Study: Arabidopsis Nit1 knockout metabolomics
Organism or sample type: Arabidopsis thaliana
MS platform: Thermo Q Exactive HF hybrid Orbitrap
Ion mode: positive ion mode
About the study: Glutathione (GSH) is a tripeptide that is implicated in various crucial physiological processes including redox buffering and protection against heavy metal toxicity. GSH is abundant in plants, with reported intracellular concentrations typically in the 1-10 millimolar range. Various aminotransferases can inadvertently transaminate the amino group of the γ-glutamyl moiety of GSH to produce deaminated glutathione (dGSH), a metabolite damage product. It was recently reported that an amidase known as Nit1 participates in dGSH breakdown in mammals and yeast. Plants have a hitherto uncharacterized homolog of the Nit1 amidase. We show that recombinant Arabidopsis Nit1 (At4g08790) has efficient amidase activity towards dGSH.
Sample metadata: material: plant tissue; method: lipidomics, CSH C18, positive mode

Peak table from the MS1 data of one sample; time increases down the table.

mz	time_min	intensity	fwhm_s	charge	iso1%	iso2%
392.7785	10.67	8.8e5	4	2	37	-
410.7786	10.67	8.1e5	5	2	56	-
1022.8917	10.67	3.5e6	4	1	81	26
847.7317	10.67	3.2e6	3	1	57	17
784.5498	10.67	1.2e6	5	1	53	16
395.3677	10.67	5.2e5	6	-	-	-
952.8328	10.71	7.6e5	4	-	-	-
715.5801	10.71	9.5e5	5	1	51	23
1074.0001	10.71	7.9e5	3	1	103	34
299.2738	10.71	7.0e5	3	-	-	-
173.6595	10.71	6.9e5	3	-	-	-
285.2581	10.71	6.6e5	4	1	18	-
175.1487	10.71	6.2e5	3	-	-	-
161.1326	10.71	5.8e5	3	-	-	-
243.2112	10.71	5.6e5	3	-	-	-
147.1171	10.71	4.8e5	4	-	-	-
173.6644	10.71	4.7e5	3	-	-	-
327.3051	10.71	4.6e5	3	1	22	-
796.7036	10.72	5.2e5	5	-	-	-
562.5356	10.73	7.8e5	5	1	55	-
214.0804	10.74	1.8e6	31	-	-	-
279.1529	10.74	9.1e5	3	-	-	-
880.7920	10.75	4.2e6	3	1	62	21
209.0811	10.75	1.8e6	3	1	11	-
795.6999	10.75	9.8e5	5	-	-	-
885.7472	10.75	7.2e5	3	1	70	-
824.7711	10.75	4.8e5	3	1	67	-
992.8446	10.76	4.5e6	3	1	68	27
747.6089	10.76	1.2e6	3	1	57	-
997.8000	10.77	2.2e6	3	1	67	29
850.7878	10.77	4.5e5	3	1	62	-
214.0319	10.78	4.5e5	14	-	-	-
902.8187	10.80	6.9e5	7	-	-	-
749.6969	10.80	4.7e5	3	1	58	-
876.8026	10.83	4.8e5	7	1	70	16
830.7766	10.83	6.6e5	4	1	63	25
424.7942	10.84	1.5e6	6	-	-	-
425.2958	10.86	7.2e5	5	1	29	-
413.2668	10.89	3.5e6	12	-	-	-
317.1152	10.89	6.9e5	52	1	12	-
848.5812	10.89	5.2e5	5	1	56	-
822.5655	10.89	4.4e5	6	1	63	-
411.7863	10.90	1.2e6	7	2	62	-
928.8342	10.91	5.6e5	4	-	-	-
163.1331	10.92	1.8e6	15	-	-	-
150.0269	10.92	3.7e6	3	-	-	-
214.1019	10.92	1.6e6	29	-	-	-
978.8652	10.93	2.2e6	4	1	80	43
983.8204	10.93	6.5e5	3	1	93	46
212.0747	10.94	4.4e5	59	-	-	-
908.8231	10.97	2.9e6	4	1	75	26
868.8279	10.97	9.3e5	4	-	-	-
939.9129	10.97	8.2e5	4	1	57	-
913.7784	10.97	6.8e5	3	1	67	40
1030.8964	10.97	4.6e5	2	1	70	44
830.7765	10.98	1.1e6	3	1	52	15
806.5346	10.98	7.3e5	4	1	53	-
890.7631	10.98	6.2e5	4	-	-	-
403.7707	10.98	5.7e5	4	2	57	-
954.8503	10.99	1.0e6	4	1	66	25
163.1331	11.01	1.9e6	22	-	-	-
845.7943	11.03	5.8e5	4	1	38	-
823.7317	11.04	4.6e6	4	1	60	18
562.5356	11.04	7.7e5	4	1	49	-
844.7921	11.04	6.3e5	4	-	-	-
395.3677	11.04	6.0e5	4	1	41	-
327.3050	11.04	5.5e5	4	1	16	-
463.4302	11.04	5.4e5	4	-	-	-
726.7133	11.04	5.2e5	4	1	68	-
810.7923	11.05	7.8e5	5	1	70	12
839.7047	11.05	5.0e5	4	1	51	-
214.1056	11.05	7.1e5	17	-	-	-
130.1614	11.05	4.9e5	20	-	-	-
815.7474	11.07	4.7e5	6	-	-	-
425.8019	11.09	2.5e6	4	2	52	-
131.1625	11.10	2.7e6	4	-	-	-
216.9230	11.10	8.5e5	53	-	-	-
908.8232	11.11	2.1e6	3	1	71	29
850.5970	11.11	6.4e5	5	1	58	13
913.7785	11.11	5.7e5	3	1	84	22
1025.8310	11.13	1.9e6	9	1	76	-
1022.8827	11.13	1.3e6	10	-	-	-
327.3050	11.13	5.3e5	4	-	-	-
214.0345	11.15	4.4e5	3	-	-	-
397.3834	11.15	1.7e6	4	1	32	-
747.6088	11.15	1.4e6	7	1	50	17
1020.8758	11.16	4.2e6	10	1	78	-
948.8546	11.16	4.0e6	4	1	76	26
562.5355	11.16	9.3e5	4	1	46	-
953.8104	11.17	6.9e5	5	1	73	21
1027.8376	11.18	5.6e5	8	-	-	-
131.1626	11.19	2.7e6	6	-	-	-
1000.8495	11.19	9.3e5	4	1	88	24
404.7784	11.20	1.3e6	4	2	58	-
808.5502	11.20	1.4e6	5	1	45	14
858.8076	11.23	7.9e5	4	1	75	21
131.1625	11.24	2.6e6	6	-	-	-
214.1018	11.24	1.2e6	8	-	-	-
214.0743	11.25	7.0e5	62	-	-	-
214.1090	11.25	4.7e5	18	-	-	-
910.8388	11.28	3.2e6	4	-	-	-
915.7942	11.28	7.3e5	4	1	84	23
424.7940	11.28	6.4e5	7	2	74	-
722.6823	11.30	4.2e6	4	1	57	15
1006.8964	11.30	2.7e6	4	1	75	26
727.6377	11.30	2.5e6	5	1	60	17
911.8422	11.30	2.2e6	4	1	41	-
956.8649	11.30	9.2e5	4	1	60	-
1011.8518	11.30	7.5e5	4	1	78	36
279.1453	11.30	5.2e5	22	-	-	-
826.5973	11.31	5.3e5	3	1	43	-
846.8075	11.32	1.1e6	3	1	53	24
413.8019	11.33	1.0e6	5	2	68	-
411.7862	11.33	5.6e5	5	2	70	-
163.1331	11.35	1.8e6	4	-	-	-
858.8080	11.36	1.7e6	3	1	55	18
130.1614	11.37	4.7e5	32	-	-	-
863.7625	11.37	4.5e5	4	1	77	-
898.8388	11.39	2.7e6	4	1	76	21
903.7941	11.39	7.3e5	3	1	60	22
163.1331	11.40	1.8e6	36	-	-	-
784.5498	11.42	2.2e6	4	1	47	-
910.8388	11.42	1.7e6	4	1	68	28
414.2701	11.42	8.6e5	34	-	-	-
915.7942	11.42	5.5e5	3	1	73	-
392.7785	11.44	1.7e6	5	2	43	-
236.0725	11.44	1.6e6	21	-	-	-
214.1020	11.44	1.6e6	18	-	-	-
846.8074	11.45	1.9e6	3	1	61	20
851.7632	11.45	9.5e5	3	1	51	20
209.0811	11.46	2.0e6	3	1	11	-
545.5091	11.46	1.9e6	4	1	48	9
191.0706	11.46	1.5e6	3	-	-	-
131.1626	11.47	2.9e6	7	-	-	-
426.3036	11.47	5.3e5	5	-	-	-
981.8413	11.48	3.8e6	4	-	-	-
979.8961	11.48	1.1e6	4	-	-	-
983.8483	11.48	1.0e6	4	1	26	-
997.8155	11.48	4.9e5	5	1	89	36
681.6348	11.48	1.1e6	4	1	52	19
982.8448	11.50	2.7e6	5	-	-	-
425.8019	11.51	8.7e5	6	-	-	-
226.9516	11.53	8.8e5	79	-	-	-
150.0269	11.55	4.2e6	8	-	-	-
545.5090	11.56	9.9e5	4	1	46	-
279.1739	11.56	6.1e5	6	-	-	-
380.2799	11.56	8.8e5	96	-	-	-
214.1057	11.57	5.8e5	18	-	-	-
214.0707	11.58	4.6e5	6	-	-	-
281.1654	11.59	1.4e6	145	-	-	-
397.3833	11.59	7.1e5	4	1	33	-
323.1969	11.59	6.6e5	9	-	-	-
912.8538	11.59	5.0e5	6	-	-	-
279.1775	11.60	5.5e5	83	-	-	-
129.1024	11.61	5.7e5	65	-	-	-
352.2487	11.61	5.4e5	55	-	-	-
131.1625	11.61	2.8e6	6	-	-	-
404.7784	11.61	6.8e5	5	1	9	-
891.7940	11.61	4.9e5	3	1	59	-
848.8226	11.62	1.3e6	3	-	-	-
808.5501	11.62	9.1e5	6	1	69	-
886.8386	11.63	3.3e6	4	1	67	23
1059.0003	11.63	1.3e6	4	1	88	-
479.3933	11.63	1.1e6	7	-	-	-
492.4050	11.63	6.0e5	13	-	-	-
1016.9165	11.63	1.3e6	3	1	75	-
367.2678	11.63	1.3e6	63	-	-	-
849.8269	11.63	1.2e6	3	-	-	-
1035.9307	11.63	1.1e6	2	-	-	-
745.6269	11.63	1.1e6	4	-	-	-
167.0341	11.63	9.6e5	9	-	-	-
1034.9277	11.63	8.5e5	3	-	-	-
732.6617	11.63	7.8e5	2	-	-	-
393.2911	11.63	7.2e5	10	-	-	-
984.8953	11.63	6.2e5	2	-	-	-
752.7263	11.63	6.0e5	6	-	-	-
308.2077	11.63	4.4e5	10	-	-	-
214.1021	11.65	1.2e6	7	-	-	-
147.1169	11.65	2.8e6	3	-	-	-
371.3123	11.65	1.0e6	3	-	-	-
367.4078	11.65	8.6e5	2	-	-	-
378.1833	11.65	8.4e5	2	-	-	-
259.2422	11.67	3.0e6	4	-	-	-
725.6252	11.67	1.4e6	5	-	-	-
163.1482	11.67	1.1e6	4	-	-	-
159.1170	11.67	8.8e5	2	-	-	-
447.3475	11.67	6.3e5	2	-	-	-
187.1483	11.67	6.1e5	3	-	-	-
145.1014	11.67	5.7e5	4	-	-	-
249.2582	11.67	5.6e5	3	-	-	-
135.1169	11.68	4.3e6	2	1	10	-
181.1709	11.68	3.9e6	4	2	11	-
257.2265	11.68	3.4e6	3	1	22	-
203.1796	11.68	3.2e6	4	1	20	-
219.2110	11.68	3.1e6	2	1	12	-
707.6718	11.68	3.0e6	4	1	48	-
149.1327	11.68	2.9e6	4	1	8	-
386.3781	11.68	2.9e6	2	1	29	-
189.1640	11.68	2.6e6	2	1	12	-
181.1761	11.68	2.5e6	4	2	16	-
233.2266	11.68	2.4e6	2	1	16	-
287.2736	11.68	2.4e6	3	1	14	-
181.4217	11.68	2.1e6	4	-	-	-
229.1954	11.68	2.0e6	4	1	12	-
273.2578	11.68	2.0e6	2	-	-	-
285.2577	11.68	2.0e6	2	-	-	-
215.1797	11.68	1.8e6	3	-	-	-
313.2890	11.68	1.8e6	3	-	-	-
247.2422	11.68	1.4e6	3	-	-	-
133.1013	11.68	1.4e6	4	-	-	-
360.8333	11.68	1.4e6	4	-	-	-
205.1954	11.68	1.3e6	4	-	-	-
181.4268	11.68	1.3e6	4	-	-	-
201.1640	11.68	1.2e6	3	-	-	-
301.2893	11.68	1.1e6	2	-	-	-
299.2734	11.68	1.1e6	2	-	-	-
737.6961	11.68	1.0e6	2	1	37	-
751.7086	11.68	9.6e5	4	-	-	-
245.2267	11.68	8.3e5	4	-	-	-
261.2579	11.68	8.0e5	3	-	-	-
193.1954	11.68	7.8e5	3	-	-	-
241.1953	11.68	7.3e5	2	-	-	-
207.2108	11.68	7.2e5	2	-	-	-
367.3371	11.68	4.5e5	6	-	-	-
179.1795	11.68	4.5e5	5	-	-	-
217.1952	11.68	2.4e6	4	-	-	-
378.1762	11.68	1.4e6	5	-	-	-
271.2423	11.68	1.0e6	3	-	-	-
131.0857	11.68	4.5e5	2	-	-	-
132.1384	11.70	7.5e5	5	-	-	-
812.5802	11.72	8.2e5	4	1	46	-
746.6309	11.72	6.8e5	5	-	-	-
886.8382	11.72	2.2e6	4	1	66	25
836.8223	11.72	7.8e5	3	1	56	-
149.0185	11.72	4.9e5	6	-	-	-
413.8019	11.72	4.6e5	3	-	-	-
926.8701	11.75	3.6e6	4	1	72	25
952.8861	11.75	7.8e5	4	1	75	-
931.8252	11.75	5.6e5	3	1	59	-
983.8571	11.76	3.5e6	3	1	72	36
681.6345	11.76	1.8e6	3	-	-	-
698.6611	11.76	8.0e5	3	1	55	-
1005.9141	11.76	4.5e5	3	-	-	-
214.1016	11.77	1.5e6	6	-	-	-
784.5501	11.78	1.2e6	5	1	46	13
682.6380	11.78	8.6e5	4	-	-	-
226.9516	11.78	6.2e5	13	-	-	-
131.1626	11.79	2.9e6	8	-	-	-
392.7785	11.79	9.4e5	5	2	52	-
279.1454	11.79	6.1e5	6	-	-	-
545.5091	11.80	8.9e5	3	1	49	-
324.2172	11.80	6.5e5	15	-	-	-
130.1616	11.80	4.6e5	16	-	-	-
914.8702	11.80	3.0e6	3	1	67	21
874.8391	11.80	9.2e5	3	1	64	21
216.9231	11.82	6.7e5	14	-	-	-
141.0006	11.84	4.1e6	4	-	-	-
908.8655	11.85	8.8e5	3	1	58	9
317.1153	11.85	5.1e5	17	-	-	-
413.2667	11.86	3.3e6	11	1	24	-
966.9020	11.86	1.1e6	3	1	76	32
279.1739	11.86	5.5e5	15	-	-	-
302.1449	11.87	2.0e6	21	1	17	-
874.8389	11.87	7.6e5	3	1	74	26
214.1056	11.87	5.6e5	10	-	-	-
141.0006	11.89	3.9e6	3	-	-	-
1049.9045	11.91	9.7e5	3	1	90	40
824.8231	11.91	5.6e5	2	1	51	-
749.6963	11.91	4.8e5	4	1	62	-
980.7798	11.91	5.5e5	2	2	173	-
159.0306	11.93	1.1e6	68	-	-	-
141.0006	11.93	4.9e6	4	-	-	-
214.1020	11.93	1.5e6	21	-	-	-
214.0743	11.93	7.0e5	27	-	-	-
132.1385	11.93	6.4e5	15	-	-	-
150.0269	11.95	4.8e6	6	-	-	-
1127.0633	11.95	2.6e6	3	1	74	40
784.5498	11.95	8.0e5	3	1	50	-
812.5811	11.95	7.8e5	2	1	34	-
914.8703	11.96	2.8e6	3	1	72	-
980.9171	11.96	2.7e6	3	1	87	37
369.3522	11.96	1.5e6	4	1	29	-
864.8540	11.96	9.4e5	2	1	65	33
392.7786	11.96	5.7e5	3	-	-	-
681.6347	11.96	1.8e6	3	1	53	17
698.6614	11.96	8.1e5	3	1	50	-
959.8573	11.97	1.7e6	3	1	77	30
1017.2899	11.97	6.8e5	2	2	186	-
916.8851	11.98	4.8e6	3	1	62	22
619.6186	11.98	6.7e5	3	1	63	-
1006.8906	11.99	8.2e5	2	1	51	22
545.5092	12.00	7.6e5	2	1	46	-
950.8914	12.00	6.0e5	2	-	-	-
214.0327	12.00	4.5e5	23	-	-	-
868.6446	12.00	6.6e5	3	1	57	-
160.0230	12.00	6.6e5	65	-	-	-
130.1615	12.00	6.2e5	8	-	-	-
434.8256	12.00	5.4e5	3	2	72	-
994.9331	12.01	1.4e6	3	1	81	32
131.1626	12.02	3.2e6	10	1	6	-
1054.2991	12.02	1.4e6	2	2	202	-
1051.9203	12.03	1.1e6	2	1	60	40
749.6968	12.03	9.5e5	2	1	62	-
928.8857	12.03	4.6e5	2	1	63	-
1024.8153	12.04	1.3e6	2	2	122	-
1090.9908	12.04	4.4e5	2	1	104	-
902.8701	12.04	1.4e6	2	1	62	-
132.1385	12.04	7.9e5	8	-	-	-
1091.3083	12.06	2.0e6	2	2	208	-
1061.8250	12.06	1.0e6	2	2	130	-
397.3833	12.07	7.6e5	2	1	34	-
980.9381	12.07	5.2e5	2	1	56	-
1128.3173	12.08	4.4e6	2	2	186	-
448.8410	12.08	9.4e5	2	2	56	-
125.5326	12.08	4.9e5	2	-	-	-
1099.3334	12.09	1.9e6	2	2	100	-
896.6747	12.09	1.2e6	3	1	59	-
947.8572	12.09	7.8e5	2	1	62	-
1195.1259	12.09	5.8e5	3	1	117	41
125.5881	12.09	4.8e5	2	-	-	-
892.8856	12.09	4.4e6	2	1	65	22
619.6183	12.09	1.1e6	2	1	41	-
681.6344	12.09	9.2e5	2	1	52	-
613.5716	12.09	8.9e5	2	1	62	-
918.9013	12.09	6.5e5	2	1	60	-
868.6446	12.10	5.2e5	2	1	56	-
434.8255	12.10	4.5e5	2	-	-	-
1165.3269	12.11	3.6e6	2	-	-	-
1136.3428	12.11	1.9e6	2	2	105	-
1138.3425	12.11	1.3e6	2	1	33	-
129.6447	12.11	6.0e5	1	-	-	-
129.7002	12.11	5.1e5	1	-	-	-
131.1626	12.12	3.4e6	8	-	-	-
214.1018	12.12	1.4e6	3	-	-	-
1173.3524	12.13	2.4e6	2	2	160	-
479.3933	12.13	1.8e6	41	1	19	-
1048.9795	12.13	1.3e6	3	1	82	-
1172.3515	12.13	1.2e6	2	-	-	-
749.6965	12.13	9.9e5	3	1	61	-
445.3682	12.13	9.7e5	3	1	36	-
543.4933	12.13	8.2e5	4	-	-	-
932.9147	12.13	8.1e5	2	1	54	-
1028.9239	12.13	6.3e5	2	-	-	-
687.6815	12.13	6.1e5	2	-	-	-
545.5090	12.13	6.0e5	5	1	48	-
1027.9190	12.13	5.9e5	2	-	-	-
766.7240	12.13	5.3e5	2	-	-	-
535.4309	12.14	2.2e6	3	1	50	13
930.9017	12.14	6.4e5	3	1	76	-
924.7058	12.14	5.4e5	3	-	-	-
896.6749	12.15	8.6e5	2	1	44	-
448.8412	12.15	7.5e5	2	2	62	-
1115.0280	12.15	5.1e5	2	1	68	-
996.9486	12.16	2.1e6	2	1	72	31
492.4054	12.16	1.2e6	37	-	-	-
1008.9702	12.16	6.1e5	2	1	62	-
613.5717	12.17	8.3e5	3	1	55	-
970.9331	12.17	4.3e6	2	1	78	31
1010.9647	12.17	2.2e6	3	1	91	31
920.9165	12.18	8.7e5	2	1	69	-
397.3834	12.19	8.6e5	3	1	43	-
1050.9961	12.20	2.3e6	2	1	78	32
960.9482	12.20	2.2e6	2	1	88	-
532.4402	12.20	7.2e5	35	-	-	-
984.9485	12.20	5.0e5	2	-	-	-
986.9614	12.20	4.5e5	2	-	-	-
131.1626	12.22	3.6e6	6	-	-	-
214.1057	12.22	5.6e5	10	-	-	-
998.9644	12.23	3.6e6	2	1	68	28
1065.0110	12.23	6.0e5	2	1	62	-
613.5720	12.23	5.1e5	2	-	-	-
614.5745	12.23	4.4e5	2	-	-	-
1038.9959	12.24	1.3e6	2	1	83	38
1079.0269	12.25	6.8e5	2	-	-	-
211.1939	12.27	1.7e6	36	-	-	-
225.2096	12.27	1.1e6	33	-	-	-
397.3835	12.27	8.2e5	2	1	41	-
850.6189	12.27	4.8e5	5	-	-	-
1067.0270	12.29	2.6e6	2	1	81	42
1026.9958	12.29	1.1e6	2	1	88	39
1049.0221	12.29	5.7e5	2	1	72	-
1107.0581	12.30	6.2e5	2	1	58	31
367.3364	12.32	1.4e6	2	1	31	-
493.4089	12.32	5.5e5	18	-	-	-
1095.0584	12.33	4.1e6	2	1	81	36
681.6347	12.33	8.0e5	3	1	63	-
213.1913	12.33	5.4e5	20	-	-	-
1077.0533	12.33	5.2e5	2	1	61	-
130.1615	12.35	7.9e5	10	-	-	-
1135.0893	12.35	7.1e5	2	1	106	46
1005.0112	12.35	4.5e5	2	-	-	-
214.1460	12.35	4.5e5	27	-	-	-
1049.9619	12.36	4.4e6	2	1	77	27
659.6350	12.36	4.0e6	2	1	50	-
161.1327	12.36	4.8e5	1	-	-	-
1115.0852	12.37	2.4e6	2	1	85	34
131.1626	12.38	4.3e6	10	-	-	-
214.0778	12.38	2.0e6	155	-	-	-
149.0164	12.38	5.9e5	15	-	-	-
1163.1217	12.39	1.2e6	2	1	104	-
